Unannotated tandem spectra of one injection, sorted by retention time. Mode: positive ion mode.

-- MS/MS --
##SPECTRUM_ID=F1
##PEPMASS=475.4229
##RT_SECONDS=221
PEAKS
• 59.065 2
• 123.116 2
• 251.044 1
• 295.190 1
• 336.289 2
• 363.172 3
• 393.308 1
• 402.338 15
• 415.154 1
• 415.265 2
• 419.248 2
• 434.213 1
• 458.341 2
• 475.427 100

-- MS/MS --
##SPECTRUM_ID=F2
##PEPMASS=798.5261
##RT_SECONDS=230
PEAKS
• 149.023 18
• 167.033 6
• 279.159 8
• 391.285 100
• 408.312 4
• 780.532 11

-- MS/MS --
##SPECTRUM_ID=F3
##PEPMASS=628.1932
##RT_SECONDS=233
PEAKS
• 223.064 24
• 267.000 19
• 281.049 21
• 341.016 18
• 350.341 15
• 355.069 91
• 355.213 14
• 371.101 100
• 429.089 19
• 439.352 11
• 445.120 30
• 453.361 21
• 481.380 12
• 628.193 83

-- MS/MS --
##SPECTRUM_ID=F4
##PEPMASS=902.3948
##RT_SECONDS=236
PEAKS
• 649.211 5
• 689.242 5
• 767.289 13
• 807.321 11
• 885.367 100
• 886.368 17
• 887.325 5
• 902.394 12

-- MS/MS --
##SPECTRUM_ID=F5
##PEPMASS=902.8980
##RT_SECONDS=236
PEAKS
• 767.291 7
• 768.294 9
• 807.323 5
• 808.325 8
• 885.368 60
• 886.371 100
• 887.370 5

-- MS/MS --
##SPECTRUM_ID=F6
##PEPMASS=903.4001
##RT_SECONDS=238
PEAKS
• 650.214 5
• 690.245 6
• 767.289 7
• 768.292 14
• 808.323 12
• 885.367 28
• 886.370 100
• 887.370 33
• 888.339 9
• 903.397 13

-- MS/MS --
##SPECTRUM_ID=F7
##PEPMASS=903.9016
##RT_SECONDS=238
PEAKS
• 768.294 6
• 769.297 6
• 809.328 5
• 885.369 8
• 886.371 51
• 887.372 100
• 888.374 7

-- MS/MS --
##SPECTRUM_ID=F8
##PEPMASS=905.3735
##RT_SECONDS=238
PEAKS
• 770.297 5
• 810.332 4
• 885.366 9
• 886.372 10
• 887.376 6
• 888.376 100

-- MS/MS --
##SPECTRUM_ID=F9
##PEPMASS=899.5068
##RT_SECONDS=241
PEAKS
• 184.071 4
• 881.579 6
• 885.355 5
• 891.376 100
• 892.378 35

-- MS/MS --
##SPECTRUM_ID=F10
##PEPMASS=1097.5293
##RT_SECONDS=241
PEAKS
• 885.370 100
• 886.374 27
• 902.396 30
• 902.900 7
• 903.403 5

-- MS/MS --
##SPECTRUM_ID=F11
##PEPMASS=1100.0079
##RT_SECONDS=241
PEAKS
• 885.372 95
• 886.372 28
• 887.378 7
• 888.386 7
• 902.396 12
• 904.875 13
• 905.380 8
• 907.353 100
• 908.359 24
• 1100.006 21

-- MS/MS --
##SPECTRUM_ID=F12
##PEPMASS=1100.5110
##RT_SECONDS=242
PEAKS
• 885.369 90
• 886.372 76
• 887.378 12
• 902.401 11
• 903.405 9
• 905.371 18
• 905.877 6
• 907.351 100
• 908.351 81
• 909.365 10
• 1100.509 32

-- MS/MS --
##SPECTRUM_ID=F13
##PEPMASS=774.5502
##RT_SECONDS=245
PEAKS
• 184.073 11
• 413.269 1
• 414.288 1
• 496.287 1
• 615.505 1
• 740.515 1
• 756.554 15
• 774.559 100

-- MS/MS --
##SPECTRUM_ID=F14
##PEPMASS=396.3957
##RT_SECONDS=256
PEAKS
• 59.063 75
• 118.123 4
• 284.165 4
• 295.198 8
• 321.308 3
• 338.339 4
• 351.346 5
• 379.318 6
• 396.395 100

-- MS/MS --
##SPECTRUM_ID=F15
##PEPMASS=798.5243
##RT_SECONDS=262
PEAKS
• 149.023 21
• 167.033 6
• 184.073 25
• 279.159 9
• 391.286 99
• 407.247 4
• 657.510 5
• 780.555 100

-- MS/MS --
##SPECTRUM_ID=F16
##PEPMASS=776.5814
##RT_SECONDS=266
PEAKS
• 184.072 12
• 591.497 1
• 591.538 1
• 617.503 3
• 617.533 1
• 758.567 17
• 776.577 100

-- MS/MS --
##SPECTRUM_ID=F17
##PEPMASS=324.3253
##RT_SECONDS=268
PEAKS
• 59.058 1
• 86.099 1
• 88.112 1
• 121.030 1
• 149.022 12
• 156.143 1
• 195.115 1
• 205.087 5
• 279.089 4
• 279.161 10
• 289.162 2
• 324.326 100

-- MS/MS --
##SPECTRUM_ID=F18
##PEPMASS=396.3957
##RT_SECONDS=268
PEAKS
• 59.063 82
• 118.095 4
• 338.342 7
• 379.369 6
• 396.396 100

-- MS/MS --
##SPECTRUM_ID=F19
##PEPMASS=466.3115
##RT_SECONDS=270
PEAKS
• 91.053 4
• 119.088 30
• 293.192 53
• 317.123 5
• 371.238 88
• 406.333 7
• 425.347 21
• 431.248 26
• 431.376 9
• 449.370 22
• 449.407 8
• 449.417 12
• 466.318 100

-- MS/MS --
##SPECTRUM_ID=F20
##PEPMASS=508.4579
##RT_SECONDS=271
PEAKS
• 59.065 7
• 118.120 16
• 133.085 7
• 238.119 4
• 379.165 5
• 435.201 6
• 435.223 9
• 435.393 13
• 491.260 10
• 491.294 31
• 491.430 100

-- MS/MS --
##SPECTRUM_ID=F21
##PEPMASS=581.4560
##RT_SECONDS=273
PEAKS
• 59.063 11
• 301.145 16
• 302.144 19
• 303.143 9
• 303.159 3
• 418.335 3
• 518.470 1
• 521.508 3
• 546.399 2
• 546.428 3
• 563.454 3
• 563.485 2
• 564.448 2
• 581.456 100

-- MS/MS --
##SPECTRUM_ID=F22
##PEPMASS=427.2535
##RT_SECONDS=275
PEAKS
• 59.061 2
• 105.028 2
• 164.984 12
• 179.001 21
• 180.988 1
• 194.996 3
• 247.063 11
• 261.074 6
• 263.073 1
• 329.137 2
• 383.191 3
• 409.370 5
• 410.405 4
• 427.252 100

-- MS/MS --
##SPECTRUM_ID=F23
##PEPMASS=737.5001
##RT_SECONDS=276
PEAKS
• 59.062 3
• 184.072 9
• 187.111 1
• 481.322 1
• 552.517 2
• 565.456 2
• 677.455 7
• 677.484 2
• 678.497 2
• 679.486 1
• 679.516 1
• 720.538 2
• 735.164 4
• 737.508 100

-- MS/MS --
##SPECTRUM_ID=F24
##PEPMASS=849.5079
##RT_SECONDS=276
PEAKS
• 293.223 3
• 385.273 73
• 521.268 3
• 572.467 3
• 831.508 8
• 831.566 5
• 831.609 3
• 849.514 100

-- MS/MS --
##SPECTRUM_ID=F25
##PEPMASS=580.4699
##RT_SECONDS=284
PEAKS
• 59.061 6
• 301.140 93
• 302.143 96
• 545.465 5
• 562.451 6
• 562.513 4
• 563.332 5
• 563.482 9
• 580.467 100

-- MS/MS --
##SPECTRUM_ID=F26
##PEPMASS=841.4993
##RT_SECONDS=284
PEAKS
• 184.072 11
• 337.273 1
• 383.255 2
• 385.274 1
• 407.255 2
• 457.232 6
• 481.231 10
• 505.233 10
• 703.548 1
• 741.551 1
• 765.569 1
• 783.525 1
• 823.632 3
• 841.499 100

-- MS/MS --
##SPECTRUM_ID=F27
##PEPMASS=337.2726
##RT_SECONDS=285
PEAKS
• 59.063 100
• 279.092 5
• 337.274 28

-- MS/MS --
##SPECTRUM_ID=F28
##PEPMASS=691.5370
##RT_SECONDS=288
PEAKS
• 184.073 13
• 301.140 31
• 413.266 100
• 691.533 58

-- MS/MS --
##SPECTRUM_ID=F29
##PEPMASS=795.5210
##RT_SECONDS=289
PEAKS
• 184.071 5
• 337.275 38
• 339.288 34
• 359.257 22
• 361.274 22
• 387.279 6
• 413.273 4
• 517.469 90
• 623.489 4
• 737.482 5
• 737.518 6
• 737.564 4
• 777.526 9
• 795.529 100

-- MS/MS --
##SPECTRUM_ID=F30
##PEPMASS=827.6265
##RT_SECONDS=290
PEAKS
• 184.073 4
• 256.263 2
• 361.273 1
• 387.289 2
• 392.291 1
• 420.316 1
• 644.560 13
• 768.552 15
• 809.587 2
• 827.624 100

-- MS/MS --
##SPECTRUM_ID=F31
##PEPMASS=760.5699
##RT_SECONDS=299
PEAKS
• 184.073 12
• 575.499 4
• 619.522 1
• 702.509 29
• 742.537 3
• 760.571 100

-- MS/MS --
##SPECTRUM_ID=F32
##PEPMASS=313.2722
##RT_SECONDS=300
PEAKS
• 91.055 69
• 149.023 100
• 205.089 21
• 313.275 18

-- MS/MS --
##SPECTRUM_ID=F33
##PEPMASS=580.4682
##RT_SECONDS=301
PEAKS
• 59.062 3
• 104.107 2
• 184.074 3
• 301.140 24
• 302.145 27
• 578.614 1
• 580.469 100

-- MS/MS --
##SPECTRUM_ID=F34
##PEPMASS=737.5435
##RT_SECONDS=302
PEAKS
• 184.074 23
• 678.512 6
• 679.508 100
• 737.544 82

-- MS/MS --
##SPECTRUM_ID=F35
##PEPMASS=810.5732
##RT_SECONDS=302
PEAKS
• 184.073 21
• 625.518 5
• 669.531 4
• 750.470 5
• 752.522 100
• 792.554 6
• 792.594 18

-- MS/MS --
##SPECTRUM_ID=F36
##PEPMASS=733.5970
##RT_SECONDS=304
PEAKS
• 184.073 25
• 548.481 4
• 675.541 100

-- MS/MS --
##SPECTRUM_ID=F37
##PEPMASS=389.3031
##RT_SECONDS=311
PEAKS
• 69.071 3
• 109.110 2
• 111.091 5
• 112.049 2
• 129.056 7
• 149.023 7
• 167.026 4
• 242.183 2
• 260.189 5
• 372.219 3
• 372.244 4
• 372.322 15
• 372.346 3
• 389.305 100

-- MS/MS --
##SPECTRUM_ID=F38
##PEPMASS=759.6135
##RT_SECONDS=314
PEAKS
• 184.073 21
• 574.493 4
• 701.558 100

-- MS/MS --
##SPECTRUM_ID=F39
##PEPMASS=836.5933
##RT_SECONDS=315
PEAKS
• 184.073 13
• 778.540 100
• 836.593 36

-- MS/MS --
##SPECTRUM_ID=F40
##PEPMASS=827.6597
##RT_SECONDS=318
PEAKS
• 184.073 26
• 327.290 5
• 328.292 3
• 385.272 3
• 386.276 3
• 550.484 2
• 644.471 2
• 809.614 44
• 810.535 3
• 827.654 100

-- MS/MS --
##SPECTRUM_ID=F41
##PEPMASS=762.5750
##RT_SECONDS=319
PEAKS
• 184.073 16
• 704.522 100
• 762.573 23

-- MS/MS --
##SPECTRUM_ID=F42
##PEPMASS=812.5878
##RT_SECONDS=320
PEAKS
• 184.074 23
• 623.505 11
• 627.539 10
• 754.539 100
• 794.594 14
• 812.585 94

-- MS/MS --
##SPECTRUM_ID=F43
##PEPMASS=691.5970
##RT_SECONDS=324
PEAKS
• 184.073 100
• 185.076 36
• 186.078 16
• 413.266 6
• 673.554 5

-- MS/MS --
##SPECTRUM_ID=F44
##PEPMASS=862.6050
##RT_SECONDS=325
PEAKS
• 184.073 12
• 602.521 6
• 804.555 100
• 862.609 27

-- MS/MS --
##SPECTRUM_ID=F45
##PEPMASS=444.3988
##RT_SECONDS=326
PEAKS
• 71.087 4
• 121.102 7
• 139.112 12
• 185.117 85
• 203.127 5
• 297.237 7
• 315.252 16
• 395.360 9
• 427.377 100

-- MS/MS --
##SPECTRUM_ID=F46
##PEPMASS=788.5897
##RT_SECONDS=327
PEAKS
• 184.073 14
• 599.503 6
• 730.539 100
• 788.589 22

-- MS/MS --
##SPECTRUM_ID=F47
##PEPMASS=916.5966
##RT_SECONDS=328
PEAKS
• 184.072 8
• 387.293 86
• 389.317 7
• 415.320 100
• 625.518 6
• 638.528 8
• 639.525 23
• 714.498 6
• 752.523 15
• 857.517 13
• 858.590 5
• 881.572 11
• 899.520 13
• 899.584 51

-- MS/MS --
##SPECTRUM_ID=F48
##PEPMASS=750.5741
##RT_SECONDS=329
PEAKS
• 184.074 17
• 692.524 100
• 750.570 27

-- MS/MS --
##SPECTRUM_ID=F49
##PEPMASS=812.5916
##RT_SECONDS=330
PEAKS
• 184.073 13
• 627.527 23
• 754.538 100

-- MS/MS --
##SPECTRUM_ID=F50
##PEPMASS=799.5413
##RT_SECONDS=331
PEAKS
• 149.025 13
• 184.073 22
• 313.274 15
• 339.291 100
• 363.290 90
• 389.310 9
• 391.283 33
• 392.287 33
• 599.502 15
• 600.505 22
• 614.527 11
• 741.557 10
• 781.560 12
• 782.527 9

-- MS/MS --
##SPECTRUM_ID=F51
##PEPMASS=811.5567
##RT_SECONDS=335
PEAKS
• 625.513 15
• 626.522 100
• 793.593 6

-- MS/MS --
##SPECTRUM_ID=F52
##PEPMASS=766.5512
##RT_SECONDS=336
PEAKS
• 184.074 7
• 311.257 3
• 313.274 34
• 339.291 32
• 341.306 4
• 375.254 3
• 577.521 3
• 597.487 1
• 625.515 7
• 730.525 2
• 731.520 4
• 748.524 6
• 749.532 16
• 766.553 100

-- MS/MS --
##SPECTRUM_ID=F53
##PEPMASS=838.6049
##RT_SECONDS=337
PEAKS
• 184.073 12
• 780.554 100
• 838.603 22

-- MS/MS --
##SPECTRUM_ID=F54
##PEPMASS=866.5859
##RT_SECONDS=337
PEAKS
• 184.073 13
• 339.291 6
• 361.271 10
• 363.289 34
• 365.306 35
• 387.291 31
• 389.304 42
• 391.318 15
• 589.517 57
• 677.545 4
• 807.571 7
• 808.570 100
• 831.554 11
• 849.561 39

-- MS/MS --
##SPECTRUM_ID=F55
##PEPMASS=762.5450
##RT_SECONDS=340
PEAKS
• 184.073 8
• 621.487 100
• 704.578 14

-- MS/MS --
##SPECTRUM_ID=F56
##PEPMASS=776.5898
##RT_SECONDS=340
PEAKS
• 184.073 17
• 339.288 13
• 340.292 13
• 718.538 100
• 776.579 36

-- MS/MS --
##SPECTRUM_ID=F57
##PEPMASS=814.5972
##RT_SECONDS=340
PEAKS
• 184.073 22
• 756.554 87
• 814.595 100

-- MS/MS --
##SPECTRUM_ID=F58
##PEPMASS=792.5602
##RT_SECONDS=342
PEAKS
• 184.073 17
• 339.290 76
• 757.534 5
• 775.547 18
• 792.554 100

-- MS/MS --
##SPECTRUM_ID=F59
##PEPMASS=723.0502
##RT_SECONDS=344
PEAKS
• 184.072 3
• 280.264 2
• 462.798 1
• 463.300 2
• 502.498 7
• 503.502 3
• 520.505 6
• 521.514 5
• 682.459 2
• 683.442 1
• 693.010 1
• 693.519 7
• 694.015 3
• 723.049 100

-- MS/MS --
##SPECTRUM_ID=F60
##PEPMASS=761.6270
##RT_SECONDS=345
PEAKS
• 184.074 25
• 703.576 100
• 761.624 14

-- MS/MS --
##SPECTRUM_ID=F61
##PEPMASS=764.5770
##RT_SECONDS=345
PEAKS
• 184.073 27
• 706.540 100

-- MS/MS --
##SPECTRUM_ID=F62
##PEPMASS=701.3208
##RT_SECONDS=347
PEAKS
• 184.074 100
• 340.290 7
• 362.254 4
• 559.486 6
• 560.476 45
• 683.572 5

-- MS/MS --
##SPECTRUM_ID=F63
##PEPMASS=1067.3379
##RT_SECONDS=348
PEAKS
• 184.073 18
• 666.482 12
• 703.574 100
• 704.576 28
• 706.536 12
• 725.558 72
• 726.560 22
• 728.518 12
• 1067.327 30

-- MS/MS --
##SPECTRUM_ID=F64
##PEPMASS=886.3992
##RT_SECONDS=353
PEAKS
• 395.239 4
• 633.217 7
• 673.249 6
• 751.295 13
• 791.327 8
• 869.372 100
• 870.369 14
• 886.399 9

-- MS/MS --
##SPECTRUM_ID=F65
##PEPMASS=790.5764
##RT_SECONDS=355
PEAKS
• 184.073 18
• 369.353 4
• 732.552 100
• 790.583 41

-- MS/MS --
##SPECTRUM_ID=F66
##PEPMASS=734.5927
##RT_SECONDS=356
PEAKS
• 125.000 7
• 184.073 100
• 185.076 60
• 186.077 32
• 732.214 9

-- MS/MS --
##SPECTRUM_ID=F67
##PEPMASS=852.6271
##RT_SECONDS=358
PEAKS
• 184.072 15
• 653.539 6
• 794.571 100

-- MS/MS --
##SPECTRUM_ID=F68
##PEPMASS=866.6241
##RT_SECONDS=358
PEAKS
• 184.073 14
• 807.575 3
• 808.577 24
• 866.627 100

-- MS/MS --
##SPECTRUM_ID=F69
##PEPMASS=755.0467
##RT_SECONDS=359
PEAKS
• 146.982 12
• 184.073 7
• 549.493 9
• 550.494 15
• 571.471 22
• 572.471 57
• 695.460 30
• 696.463 100

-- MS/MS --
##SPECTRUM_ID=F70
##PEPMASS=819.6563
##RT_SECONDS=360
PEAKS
• 184.074 15
• 732.556 100
• 819.646 7

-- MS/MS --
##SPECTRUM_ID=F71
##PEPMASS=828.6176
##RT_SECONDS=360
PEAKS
• 184.073 20
• 623.504 8
• 645.483 91
• 769.476 100
• 770.567 14

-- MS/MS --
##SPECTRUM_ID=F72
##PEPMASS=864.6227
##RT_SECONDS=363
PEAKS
• 184.073 11
• 540.535 6
• 679.563 12
• 806.570 100
• 864.619 35

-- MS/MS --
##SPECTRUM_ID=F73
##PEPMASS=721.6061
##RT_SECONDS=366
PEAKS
• 125.000 5
• 184.072 100
• 185.075 35
• 719.250 5

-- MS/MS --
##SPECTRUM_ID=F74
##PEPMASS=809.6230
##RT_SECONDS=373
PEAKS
• 86.098 4
• 125.000 10
• 184.073 100
• 184.962 4
• 185.075 40
• 807.008 17

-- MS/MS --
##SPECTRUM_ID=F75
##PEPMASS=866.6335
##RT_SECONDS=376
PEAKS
• 184.073 16
• 808.584 100
• 866.628 65

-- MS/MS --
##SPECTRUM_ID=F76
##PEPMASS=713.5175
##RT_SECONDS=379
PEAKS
• 184.074 4
• 350.246 4
• 351.247 7
• 352.251 7
• 353.255 3
• 361.276 2
• 362.280 9
• 363.281 11
• 364.278 4
• 364.301 2
• 487.304 2
• 571.506 4
• 572.504 14
• 713.518 100

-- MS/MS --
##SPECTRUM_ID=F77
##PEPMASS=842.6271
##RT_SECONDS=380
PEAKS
• 184.073 17
• 784.586 21
• 839.938 1
• 842.625 100

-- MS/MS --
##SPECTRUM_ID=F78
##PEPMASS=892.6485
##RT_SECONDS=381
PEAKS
• 184.072 16
• 834.602 100
• 892.645 98

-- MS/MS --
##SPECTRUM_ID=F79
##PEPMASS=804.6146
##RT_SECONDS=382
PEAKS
• 184.074 29
• 619.557 8
• 649.514 4
• 663.532 13
• 745.465 7
• 746.568 100

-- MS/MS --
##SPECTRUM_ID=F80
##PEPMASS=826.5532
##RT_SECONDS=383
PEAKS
• 184.074 13
• 627.533 31
• 641.551 60
• 685.569 14
• 767.575 13
• 768.582 100

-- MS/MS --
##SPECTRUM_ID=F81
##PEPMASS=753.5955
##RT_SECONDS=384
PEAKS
• 478.328 12
• 570.523 35
• 579.535 15
• 580.521 6
• 580.545 12
• 581.540 100
• 612.508 10
• 613.515 7
• 694.513 55
• 734.575 5

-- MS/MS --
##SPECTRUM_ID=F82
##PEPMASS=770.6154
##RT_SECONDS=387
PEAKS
• 184.073 52
• 185.076 16
• 186.077 7
• 579.532 16
• 580.537 20
• 581.541 100
• 629.536 6
• 753.554 9

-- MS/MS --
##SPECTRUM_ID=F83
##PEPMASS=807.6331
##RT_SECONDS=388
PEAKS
• 184.073 28
• 734.567 4
• 748.512 1
• 807.628 100

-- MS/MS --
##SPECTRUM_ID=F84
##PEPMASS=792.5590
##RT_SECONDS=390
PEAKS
• 184.073 63
• 605.550 5
• 606.553 7
• 607.557 33
• 651.534 100
• 734.569 25

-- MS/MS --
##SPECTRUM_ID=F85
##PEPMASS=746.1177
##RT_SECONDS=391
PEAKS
• 184.074 100
• 185.076 17
• 186.078 6

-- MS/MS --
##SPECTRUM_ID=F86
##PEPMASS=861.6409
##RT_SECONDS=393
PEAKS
• 184.073 71
• 185.074 8
• 760.582 100
• 761.588 23

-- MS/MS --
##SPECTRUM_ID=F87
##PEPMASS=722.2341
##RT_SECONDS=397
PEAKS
• 184.071 60
• 185.076 23
• 359.256 65
• 361.278 38
• 364.264 48
• 537.487 23
• 537.523 22
• 551.500 18
• 552.502 28
• 553.494 35
• 553.521 100
• 607.578 16
• 679.460 87
• 705.493 19

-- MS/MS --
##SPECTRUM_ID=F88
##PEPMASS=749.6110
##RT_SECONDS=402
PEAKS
• 184.074 41
• 185.077 7
• 203.180 5
• 269.227 4
• 292.301 4
• 361.275 100
• 364.262 41
• 387.291 89
• 390.278 77
• 484.283 12
• 510.298 7
• 609.526 71
• 732.533 10

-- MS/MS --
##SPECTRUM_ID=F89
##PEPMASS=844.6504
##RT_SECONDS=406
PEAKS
• 184.073 16
• 786.600 100

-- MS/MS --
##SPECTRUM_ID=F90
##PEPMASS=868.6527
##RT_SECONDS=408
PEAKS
• 184.074 10
• 810.602 100
• 868.650 29

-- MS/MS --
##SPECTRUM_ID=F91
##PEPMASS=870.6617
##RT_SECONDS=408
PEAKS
• 184.074 18
• 787.609 7
• 811.608 6
• 812.615 97
• 870.662 100

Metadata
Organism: Mus musculus
Method: QTOF positive mode
Genotype: RAGE knockout
Material: macrophages
Project: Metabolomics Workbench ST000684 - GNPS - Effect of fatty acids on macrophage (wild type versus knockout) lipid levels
